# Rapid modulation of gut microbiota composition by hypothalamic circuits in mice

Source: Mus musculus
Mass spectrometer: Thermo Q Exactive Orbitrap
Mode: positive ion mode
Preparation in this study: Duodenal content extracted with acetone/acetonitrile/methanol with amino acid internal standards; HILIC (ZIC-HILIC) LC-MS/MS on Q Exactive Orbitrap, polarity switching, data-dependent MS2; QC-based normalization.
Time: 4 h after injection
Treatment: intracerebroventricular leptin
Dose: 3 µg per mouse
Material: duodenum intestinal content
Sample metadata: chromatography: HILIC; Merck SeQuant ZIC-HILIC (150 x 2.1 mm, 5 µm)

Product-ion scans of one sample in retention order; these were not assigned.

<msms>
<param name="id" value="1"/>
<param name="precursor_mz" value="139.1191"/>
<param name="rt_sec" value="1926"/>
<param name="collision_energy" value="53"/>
<mass>84.0658 92.1104 93.0446 98.0603 107.1003 121.0398</mass>
<relInt>271 999 439 657 270 769</relInt>
</msms>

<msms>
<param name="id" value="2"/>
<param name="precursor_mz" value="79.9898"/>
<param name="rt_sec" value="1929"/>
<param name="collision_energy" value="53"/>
<mass>53.0221 55.2258 55.4195 55.6954 56.4348 61.8902 69.2118 70.1270</mass>
<relInt>797 803 786 999 966 848 887 998</relInt>
</msms>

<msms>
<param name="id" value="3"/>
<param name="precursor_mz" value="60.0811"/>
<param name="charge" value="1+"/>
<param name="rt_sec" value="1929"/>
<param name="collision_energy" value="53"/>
<mass>50.4781</mass>
<relInt>999</relInt>
</msms>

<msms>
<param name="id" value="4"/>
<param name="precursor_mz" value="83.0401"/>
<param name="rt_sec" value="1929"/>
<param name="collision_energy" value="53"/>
<mass>51.1964 57.1724</mass>
<relInt>909 999</relInt>
</msms>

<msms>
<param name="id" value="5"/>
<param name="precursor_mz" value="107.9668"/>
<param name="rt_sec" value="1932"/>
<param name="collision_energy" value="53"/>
<mass>62.9998 72.0810 74.0967 74.9717</mass>
<relInt>999 736 557 881</relInt>
</msms>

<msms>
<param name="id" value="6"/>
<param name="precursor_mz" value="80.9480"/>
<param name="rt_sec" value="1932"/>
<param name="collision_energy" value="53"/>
<mass>53.9978 54.0342</mass>
<relInt>434 999</relInt>
</msms>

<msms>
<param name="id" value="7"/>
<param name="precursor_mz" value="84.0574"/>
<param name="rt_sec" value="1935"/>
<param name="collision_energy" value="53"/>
<mass>54.3471 56.0500</mass>
<relInt>232 999</relInt>
</msms>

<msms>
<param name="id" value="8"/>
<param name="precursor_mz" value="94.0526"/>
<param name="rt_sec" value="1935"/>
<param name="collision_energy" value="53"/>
<mass>52.0185 75.9979 92.0002 92.0058</mass>
<relInt>603 420 764 999</relInt>
</msms>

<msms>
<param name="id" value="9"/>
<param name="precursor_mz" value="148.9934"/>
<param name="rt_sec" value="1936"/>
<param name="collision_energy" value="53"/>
<mass>51.1966 53.7430 67.3324 76.3683 80.2938 91.9996 92.0044 93.8277 110.3085</mass>
<relInt>526 534 600 610 613 720 999 642 679</relInt>
</msms>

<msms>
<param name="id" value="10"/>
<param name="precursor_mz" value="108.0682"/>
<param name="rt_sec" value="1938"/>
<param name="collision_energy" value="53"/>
<mass>62.9998 82.1102 92.0033</mass>
<relInt>999 327 507</relInt>
</msms>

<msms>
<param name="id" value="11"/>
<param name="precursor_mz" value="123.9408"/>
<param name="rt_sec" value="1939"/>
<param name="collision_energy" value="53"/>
<mass>56.0638 59.0680 77.0913 82.9445</mass>
<relInt>200 292 999 270</relInt>
</msms>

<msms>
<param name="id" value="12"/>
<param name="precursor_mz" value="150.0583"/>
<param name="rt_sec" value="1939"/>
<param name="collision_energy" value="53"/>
<mass>56.0498 59.9779 61.0005 61.0110 75.0341 96.8609 104.0535 133.0318</mass>
<relInt>999 321 328 923 392 346 560 458</relInt>
</msms>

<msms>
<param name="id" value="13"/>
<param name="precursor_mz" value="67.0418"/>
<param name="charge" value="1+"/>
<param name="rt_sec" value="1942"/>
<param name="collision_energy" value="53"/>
<mass>59.5757</mass>
<relInt>999</relInt>
</msms>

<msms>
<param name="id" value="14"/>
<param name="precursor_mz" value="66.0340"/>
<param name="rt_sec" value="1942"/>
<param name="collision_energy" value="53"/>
<mass>59.9238 66.0340</mass>
<relInt>49 999</relInt>
</msms>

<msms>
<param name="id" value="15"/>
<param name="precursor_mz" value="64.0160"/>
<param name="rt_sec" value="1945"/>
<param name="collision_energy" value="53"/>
<mass>52.4576 54.3163 61.9964 64.0184</mass>
<relInt>552 612 588 999</relInt>
</msms>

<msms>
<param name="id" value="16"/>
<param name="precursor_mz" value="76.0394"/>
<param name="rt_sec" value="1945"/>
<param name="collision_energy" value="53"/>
<mass>51.6932 52.8893 58.0654</mass>
<relInt>307 304 999</relInt>
</msms>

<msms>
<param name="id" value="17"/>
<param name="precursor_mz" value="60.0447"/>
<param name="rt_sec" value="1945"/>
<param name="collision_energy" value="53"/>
<mass>60.0447 60.0811</mass>
<relInt>78 999</relInt>
</msms>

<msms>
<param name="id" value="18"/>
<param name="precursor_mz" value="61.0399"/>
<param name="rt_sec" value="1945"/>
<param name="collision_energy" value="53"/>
<mass>51.3729 57.2922 61.0398</mass>
<relInt>132 147 999</relInt>
</msms>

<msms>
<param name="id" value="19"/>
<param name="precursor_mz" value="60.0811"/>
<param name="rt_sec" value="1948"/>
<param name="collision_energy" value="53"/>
<mass>60.0447 60.0811</mass>
<relInt>72 999</relInt>
</msms>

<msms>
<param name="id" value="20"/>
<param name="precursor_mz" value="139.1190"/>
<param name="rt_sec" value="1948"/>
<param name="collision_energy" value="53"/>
<mass>92.0042 92.1105 93.0450 98.0604 121.0395</mass>
<relInt>457 875 489 999 982</relInt>
</msms>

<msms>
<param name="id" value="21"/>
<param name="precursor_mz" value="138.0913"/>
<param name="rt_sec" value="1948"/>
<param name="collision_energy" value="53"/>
<mass>121.0647 138.0914</mass>
<relInt>614 999</relInt>
</msms>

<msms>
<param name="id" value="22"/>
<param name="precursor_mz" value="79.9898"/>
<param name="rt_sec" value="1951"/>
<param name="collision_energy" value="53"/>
<mass>51.1601 53.0025 54.2561 59.0342 70.5551</mass>
<relInt>746 999 833 739 789</relInt>
</msms>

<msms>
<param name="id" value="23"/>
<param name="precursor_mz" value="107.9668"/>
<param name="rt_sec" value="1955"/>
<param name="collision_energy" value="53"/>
<mass>62.9999 66.0338 66.8839 70.9787</mass>
<relInt>999 413 254 254</relInt>
</msms>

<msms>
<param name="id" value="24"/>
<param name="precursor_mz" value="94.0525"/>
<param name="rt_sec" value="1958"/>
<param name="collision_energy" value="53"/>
<mass>52.0186 60.6856 64.4759 76.7691</mass>
<relInt>999 866 927 980</relInt>
</msms>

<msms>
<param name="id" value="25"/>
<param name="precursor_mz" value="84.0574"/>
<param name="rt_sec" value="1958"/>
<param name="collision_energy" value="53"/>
<mass>56.0500 71.0751</mass>
<relInt>999 273</relInt>
</msms>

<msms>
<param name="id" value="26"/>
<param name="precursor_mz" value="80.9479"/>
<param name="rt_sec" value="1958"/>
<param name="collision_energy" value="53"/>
<mass>53.9978 54.0342</mass>
<relInt>499 999</relInt>
</msms>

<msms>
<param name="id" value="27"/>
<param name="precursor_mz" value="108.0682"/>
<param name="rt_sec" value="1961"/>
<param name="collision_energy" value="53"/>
<mass>62.9998 65.9169 66.9329 92.0036</mass>
<relInt>999 397 397 617</relInt>
</msms>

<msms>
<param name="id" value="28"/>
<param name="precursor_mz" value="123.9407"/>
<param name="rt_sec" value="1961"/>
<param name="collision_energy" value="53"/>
<mass>77.0912 81.8953 82.9696 102.0835</mass>
<relInt>999 284 257 306</relInt>
</msms>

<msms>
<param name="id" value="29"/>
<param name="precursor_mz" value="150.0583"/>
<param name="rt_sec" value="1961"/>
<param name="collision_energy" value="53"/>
<mass>56.0498 61.0109 79.9383 104.0527</mass>
<relInt>999 406 222 303</relInt>
</msms>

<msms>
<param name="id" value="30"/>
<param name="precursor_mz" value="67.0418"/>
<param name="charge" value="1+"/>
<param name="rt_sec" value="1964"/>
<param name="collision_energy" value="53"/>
<mass>50.1413</mass>
<relInt>999</relInt>
</msms>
